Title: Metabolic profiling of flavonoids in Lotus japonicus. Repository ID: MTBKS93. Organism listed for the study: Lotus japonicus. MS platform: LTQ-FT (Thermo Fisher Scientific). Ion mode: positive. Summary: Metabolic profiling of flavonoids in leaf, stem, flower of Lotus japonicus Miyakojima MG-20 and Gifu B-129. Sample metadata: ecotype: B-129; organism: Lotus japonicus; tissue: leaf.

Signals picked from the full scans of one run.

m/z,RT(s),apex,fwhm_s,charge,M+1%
609.265,24,1.7e5,3,-,-
1123.646,27,5.6e5,2,1,78
271.186,29,3.0e5,4,-,-
1125.637,40,1.2e5,5,-,-
609.268,43,2.1e5,4,-,-
271.185,51,3.0e5,4,-,-
609.269,51,2.5e5,4,-,-
1123.633,56,7.9e5,4,-,-
609.271,72,1.8e5,3,-,-
810.396,84,1.2e5,4,-,-
609.273,93,1.7e5,2,1,40
207.160,96,1.2e5,3,-,-
609.267,100,2.1e5,6,-,-
235.178,103,2.2e5,6,-,-
1123.636,104,4.8e5,4,-,-
609.267,106,1.8e5,3,-,-
609.270,110,1.5e5,4,-,-
207.159,113,1.2e5,4,-,-
609.264,121,1.4e5,4,1,38
609.252,125,1.8e5,6,-,-
609.266,126,1.3e5,5,-,-
271.186,127,2.9e5,5,-,-
609.273,134,1.7e5,4,-,-
207.159,138,1.3e5,3,-,-
1124.643,139,2.7e5,3,-,-
1123.640,152,2.0e5,5,-,-
1123.639,161,3.4e5,2,-,-
207.157,162,1.3e5,3,-,-
235.179,165,1.5e5,3,-,-
235.178,180,2.2e5,3,-,-
271.189,188,1.6e5,3,-,-
271.189,193,1.6e5,3,-,-
235.180,194,1.7e5,4,-,-
609.268,194,1.3e5,3,-,-
1124.624,202,1.2e5,5,-,-
609.271,215,1.4e5,4,-,-
1123.652,219,2.7e5,4,-,-
271.189,229,1.6e5,3,-,-
235.180,236,1.2e5,3,-,-
203.222,250,1.6e5,4,-,-
1123.609,266,2.7e5,5,-,-
1123.640,278,1.9e5,2,-,-
249.206,293,1.5e5,3,-,-
570.325,325,1.4e5,3,-,-
333.156,328,1.2e5,2,-,-
1139.651,333,2.4e5,7,-,-
1140.657,335,1.9e5,7,-,-
290.847,342,1.2e5,7,-,-
542.731,343,1.3e5,6,-,-
458.770,343,1.2e5,6,-,-
292.845,343,2.4e5,3,-,-
287.162,346,3.4e5,3,-,-
1140.654,349,1.8e5,15,1,38
1139.650,351,2.6e5,15,-,-
609.280,357,1.5e5,7,1,24
455.116,359,2.4e5,7,1,13
1139.648,376,2.0e5,14,-,-
543.132,384,1.5e5,11,1,20
381.079,385,8.1e5,13,-,-
705.213,386,1.1e5,3,-,-
458.187,388,1.3e5,6,1,15
704.213,388,2.6e5,11,-,-
383.086,389,1.8e5,3,-,-
360.150,390,3.7e5,11,1,12
723.195,390,1.6e5,12,1,26
704.715,391,1.2e5,11,1,16
875.271,392,2.1e5,11,2,73
365.105,394,3.6e5,2,-,-
704.004,394,2.9e5,4,-,-
362.154,394,1.1e5,3,-,-
365.104,398,2.1e5,3,-,-
1140.653,404,1.7e5,29,-,-
609.272,404,1.4e5,4,-,-
381.079,406,1.8e5,10,-,-
1123.637,411,1.8e5,5,1,54
445.193,420,2.0e5,6,1,22
255.097,422,1.8e5,5,-,-
664.116,423,7.0e5,4,1,27
340.125,424,1.4e5,3,-,-
233.042,426,2.2e5,3,-,-
381.081,430,1.3e5,3,-,-
1140.616,430,1.1e5,5,-,-
1139.650,435,2.2e5,41,-,-
1124.603,435,1.5e5,4,-,-
609.270,442,2.0e5,4,-,-
1123.642,444,2.3e5,3,-,-
1123.639,457,1.5e5,8,-,-
235.180,459,1.5e5,3,-,-
609.270,460,2.0e5,2,-,-
1139.613,461,1.4e5,4,-,-
609.271,473,1.5e5,4,-,-
609.269,483,1.7e5,3,-,-
1139.583,489,1.2e5,2,-,-
1123.637,504,2.1e5,7,-,-
609.269,505,1.7e5,4,-,-
1123.648,508,2.1e5,2,-,-
1139.579,510,1.2e5,2,-,-
1139.613,515,1.4e5,2,-,-
1123.647,531,1.5e5,5,-,-
1123.634,547,1.7e5,2,-,-
1123.644,550,1.5e5,3,-,-
235.179,552,2.1e5,3,-,-
609.267,574,1.1e5,5,-,-
1124.634,589,1.4e5,2,-,-
664.116,599,1.1e5,4,1,22
1124.644,602,1.3e5,5,-,-
609.262,606,1.2e5,3,-,-
1124.631,619,1.6e5,4,-,-
615.035,635,1.3e5,22,-,-
210.059,636,9.3e5,4,-,-
230.991,642,2.0e5,3,-,-
1123.638,647,1.4e5,6,-,-
609.256,653,2.0e5,3,-,-
378.037,653,1.5e5,3,-,-
1123.645,655,1.4e5,4,-,-
1123.642,659,3.0e5,3,-,-
496.123,659,1.6e5,4,1,17
1139.650,666,1.2e5,17,-,-
235.181,675,1.4e5,3,-,-
609.269,675,1.2e5,4,-,-
1123.642,675,1.2e5,4,-,-
1123.645,684,1.3e5,4,-,-
215.017,687,1.4e5,5,-,-
1123.631,689,1.4e5,3,-,-
1123.639,699,1.9e5,5,-,-
235.180,706,1.4e5,3,-,-
323.110,721,1.6e5,5,-,-
322.117,724,1.3e6,6,-,-
323.112,725,1.7e5,3,-,-
1139.650,726,1.7e5,268,-,-
322.106,728,1.2e6,3,1,14
322.109,742,8.1e5,3,-,-
1123.634,751,1.3e5,3,-,-
323.104,752,1.8e5,3,-,-
322.106,755,2.8e6,3,-,-
323.111,757,4.8e5,3,-,-
643.206,758,2.0e5,10,1,27
323.110,762,4.0e5,3,-,-
324.104,762,2.1e5,3,-,-
322.115,763,2.4e6,3,-,-
1123.639,767,2.8e5,3,-,-
1123.640,776,1.9e5,5,-,-
1123.637,781,1.9e5,3,-,-
496.123,782,1.7e5,15,1,19
609.272,783,1.7e5,4,-,-
1123.642,788,1.3e5,2,-,-
1123.644,796,2.4e5,5,-,-
609.266,804,1.4e5,5,-,-
609.271,811,1.3e5,3,1,37
235.178,813,1.4e5,3,-,-
1123.596,817,1.4e5,4,-,-
235.182,819,1.5e5,3,-,-
609.269,824,1.2e5,3,-,-
609.269,828,1.2e5,3,-,-
1123.617,829,1.8e5,5,-,-
609.268,833,1.3e5,3,-,-
609.272,839,1.3e5,5,-,-
1123.606,843,2.3e5,6,-,-
609.268,844,1.1e5,3,-,-
1123.615,846,1.8e5,3,-,-
269.102,859,3.7e5,3,-,-
269.106,861,5.9e5,3,-,-
268.104,867,1.1e6,3,-,-
1123.639,869,2.5e5,4,-,-
641.190,879,2.3e5,13,-,-
1123.646,879,2.1e5,4,-,-
321.099,882,7.1e5,3,-,-
641.169,882,1.9e5,3,-,-
1124.638,882,1.4e5,6,-,-
1123.640,888,2.7e5,6,-,-
321.100,893,3.0e5,3,-,-
1124.613,894,1.6e5,3,-,-
609.269,896,1.4e5,3,-,-
1124.636,898,1.7e5,6,-,-
321.098,899,3.3e5,3,-,-
1123.632,902,2.4e5,4,-,-
609.271,902,1.5e5,3,-,-
1123.640,907,1.8e5,3,-,-
642.194,911,1.7e5,7,-,-
641.190,913,6.1e5,7,-,-
321.099,913,2.6e5,9,-,-
1123.636,920,1.9e5,3,-,-
609.266,921,1.2e5,3,-,-
609.266,938,1.2e5,3,-,-
609.269,942,1.4e5,3,-,-
1124.649,949,1.8e5,4,-,-
1123.633,955,2.3e5,5,-,-
609.263,961,1.4e5,4,-,-
1123.642,965,2.8e5,3,-,-
609.302,970,1.5e5,3,-,-
1123.629,974,3.3e5,2,-,-
609.272,974,1.4e5,3,-,-
1124.612,977,1.4e5,4,-,-
609.268,985,1.8e5,4,-,-
1123.640,988,2.9e5,2,-,-
270.094,988,2.6e5,3,-,-
1124.638,999,1.6e5,5,-,-
1124.622,1008,1.6e5,5,-,-
609.270,1014,1.3e5,5,-,-
235.181,1035,1.2e5,3,-,-
1123.642,1036,2.9e5,4,-,-
271.188,1036,1.5e5,5,-,-
1123.729,1037,1.7e5,5,-,-
609.268,1038,1.1e5,4,-,-
609.270,1043,1.2e5,3,-,-
1123.635,1048,2.6e5,8,-,-
1123.636,1056,2.3e5,3,-,-
235.181,1064,1.5e5,3,-,-
609.271,1065,1.3e5,3,1,38
1123.618,1073,2.4e5,4,-,-
1123.644,1074,3.8e5,4,-,-
284.112,1078,1.6e5,3,-,-
423.216,1085,2.4e5,3,-,-
271.186,1087,1.3e5,3,-,-
592.104,1092,2.4e5,3,-,-
1123.632,1102,2.2e5,3,-,-
609.266,1103,1.4e5,4,-,-
609.269,1107,1.5e5,4,-,-
1123.639,1116,2.8e5,6,-,-
609.269,1126,1.3e5,3,-,-
279.156,1130,1.5e5,3,-,-
609.269,1135,1.9e5,3,-,-
541.200,1139,1.3e5,19,1,27
277.139,1140,2.4e5,19,1,11
538.192,1140,1.6e5,13,2,50
1123.639,1140,3.0e5,2,-,-
298.068,1140,1.9e5,3,-,-
609.304,1149,1.7e5,3,-,-
1123.641,1155,4.4e5,3,-,-
271.188,1157,1.2e5,3,-,-
1123.632,1159,3.7e5,2,-,-
271.188,1162,1.2e5,3,-,-
1123.636,1168,4.1e5,3,-,-
235.179,1170,1.2e5,3,-,-
1123.639,1171,2.9e5,2,-,-
551.355,1175,1.7e5,3,-,-
260.113,1181,3.3e5,17,-,-
546.178,1181,1.6e5,20,2,67
530.203,1181,1.2e5,18,1,17
531.197,1181,1.3e5,4,-,-
538.192,1182,9.2e5,20,1,14
539.700,1182,1.3e5,3,-,-
277.139,1183,7.4e5,20,-,-
298.069,1184,3.7e5,15,-,-
519.218,1185,5.2e5,15,1,26
538.693,1185,4.4e5,21,-,-
541.200,1185,3.5e5,21,1,24
408.638,1191,2.8e5,3,2,34
609.266,1191,1.4e5,5,1,55
1123.635,1193,6.4e5,5,-,-
416.626,1193,1.9e5,3,-,-
282.097,1194,1.2e6,3,-,-
551.354,1194,1.6e5,3,-,-
1123.636,1211,3.1e5,5,-,-
1123.611,1212,2.7e5,3,-,-
235.183,1220,1.4e5,3,-,-
260.113,1224,5.0e5,3,-,-
271.189,1224,1.8e5,3,-,-
260.113,1237,2.7e5,3,-,-
609.264,1237,1.1e5,5,1,5
235.178,1242,1.5e5,3,-,-
609.265,1245,1.4e5,5,1,38
260.114,1247,2.5e5,2,-,-
609.269,1256,1.5e5,3,-,-
1123.609,1275,2.5e5,5,-,-
271.188,1276,1.5e5,4,-,-
1124.637,1284,2.6e5,2,-,-
260.114,1285,2.7e5,4,-,-
609.266,1285,1.3e5,3,-,-
378.036,1288,1.4e5,4,-,-
260.112,1296,2.7e5,6,-,-
260.113,1302,2.0e5,3,-,-
260.112,1305,2.0e5,3,-,-
1118.721,1308,1.3e5,167,1,70
1123.631,1309,2.9e5,4,-,-
235.180,1312,1.3e5,3,-,-
609.264,1324,1.1e5,4,-,-
260.114,1329,2.5e5,3,-,-
1123.634,1331,4.1e5,2,-,-
235.179,1332,1.9e5,3,-,-
1123.644,1335,3.0e5,6,-,-
378.033,1336,1.4e5,3,-,-
609.268,1338,1.3e5,3,-,-
235.181,1339,1.2e5,3,-,-
271.185,1340,1.4e5,5,-,-
1123.645,1341,3.4e5,4,-,-
271.189,1341,1.7e5,3,-,-
1123.647,1348,3.0e5,3,-,-
609.272,1348,1.4e5,3,-,-
543.213,1360,2.2e5,4,-,-
555.706,1360,1.4e5,5,-,-
523.250,1362,5.7e5,14,-,-
545.231,1362,3.0e5,15,-,-
300.084,1362,5.2e5,9,-,-
1123.637,1362,4.3e5,5,-,-
544.720,1362,3.6e5,5,-,-
279.155,1364,5.2e5,17,-,-
672.784,1364,4.2e5,18,2,63
249.205,1364,2.0e5,5,-,-
609.269,1364,1.7e5,5,-,-
284.110,1364,3.4e5,15,1,15
554.206,1364,1.2e5,16,2,51
542.223,1365,6.9e5,18,2,52
550.209,1365,2.0e5,17,-,-
524.253,1365,1.4e5,13,-,-
1124.643,1368,4.1e5,6,-,-
550.199,1370,4.5e5,3,-,-
1123.645,1372,4.7e5,3,-,-
280.160,1374,1.7e5,2,-,-
534.235,1375,2.2e5,20,-,-
609.267,1375,1.8e5,3,-,-
260.110,1382,2.0e5,5,-,-
1123.601,1385,4.1e5,3,-,-
260.114,1388,1.4e5,3,-,-
609.268,1391,1.9e5,3,-,-
1123.642,1395,4.0e5,5,-,-
260.113,1397,2.4e5,3,-,-
1118.721,1405,2.6e5,13,1,68
1123.631,1412,3.6e5,2,-,-
609.267,1412,1.5e5,3,-,-
260.113,1413,1.8e5,3,-,-
609.266,1418,1.6e5,4,-,-
1123.636,1421,3.9e5,3,-,-
609.272,1421,1.8e5,4,-,-
260.111,1423,1.8e5,2,-,-
508.984,1424,2.2e5,3,-,-
593.475,1426,6.2e5,12,-,-
889.927,1427,2.1e5,3,-,-
1123.648,1429,4.1e5,3,-,-
1139.581,1429,1.9e5,2,-,-
593.640,1430,1.5e6,3,-,-
889.207,1430,1.5e5,13,-,-
889.458,1431,2.6e5,14,2,75
593.141,1431,2.0e5,14,-,-
889.708,1432,2.5e5,15,2,54
593.308,1433,3.1e5,14,-,-
1123.641,1433,3.3e5,3,-,-
711.768,1434,7.4e5,14,1,7
711.968,1434,6.1e5,17,-,-
712.169,1434,5.1e5,14,-,-
711.567,1434,3.8e5,14,1,32
712.369,1434,2.7e5,16,-,-
889.936,1434,3.3e5,4,-,-
593.641,1436,1.5e6,3,-,-
508.977,1436,1.9e5,3,-,-
712.359,1437,5.1e5,3,-,-
593.643,1442,3.4e5,3,-,-
235.182,1443,1.5e5,3,-,-
1123.638,1446,3.9e5,5,-,-
1124.735,1446,2.0e5,2,-,-
793.656,1449,2.6e5,11,1,5
635.116,1452,1.3e6,3,-,-
634.726,1452,1.8e5,13,1,20
634.926,1453,3.2e5,10,-,-
793.406,1453,1.9e5,14,-,-
1123.631,1454,3.0e5,3,-,-
529.273,1454,1.5e5,12,3,50
635.327,1454,1.4e5,11,-,-
529.426,1455,6.4e5,5,-,-
793.155,1455,1.2e5,12,1,43
793.907,1455,1.1e5,13,-,-
249.207,1456,2.1e5,2,-,-
635.125,1457,7.8e5,3,-,-
1123.639,1458,3.0e5,3,-,-
235.179,1458,1.3e5,3,-,-
793.631,1459,2.7e5,3,-,-
1124.636,1463,1.7e5,5,-,-
1123.643,1469,2.9e5,3,-,-
1123.640,1477,3.9e5,3,-,-
1125.610,1479,1.2e5,6,-,-
235.183,1485,1.2e5,3,-,-
271.188,1488,1.3e5,3,-,-
1140.653,1490,1.2e5,346,-,-
1123.643,1492,2.3e5,3,-,-
1123.637,1496,3.0e5,2,-,-
1124.615,1500,1.9e5,6,-,-
271.187,1501,1.5e5,3,-,-
271.190,1504,1.4e5,4,-,-
1123.615,1505,5.1e5,3,-,-
1123.646,1506,2.5e5,4,-,-
271.187,1511,1.7e5,3,-,-
1124.656,1520,2.6e5,6,-,-
1123.630,1521,2.7e5,5,-,-
1139.650,1522,1.8e5,346,-,-
235.181,1528,1.7e5,3,-,-
1123.634,1534,2.0e5,3,-,-
1124.621,1534,1.4e5,3,-,-
609.270,1535,2.1e5,4,-,-
271.188,1542,1.8e5,3,-,-
1123.638,1543,3.7e5,4,-,-
609.270,1548,1.4e5,3,-,-
609.267,1555,2.0e5,3,-,-
1123.644,1558,3.6e5,4,-,-
235.181,1570,2.0e5,3,-,-
609.273,1574,1.9e5,3,-,-
1123.640,1587,4.1e5,8,-,-
609.272,1593,1.6e5,4,-,-
1124.742,1597,2.0e5,5,-,-
609.268,1599,1.7e5,4,1,35
1123.646,1602,2.8e5,6,-,-
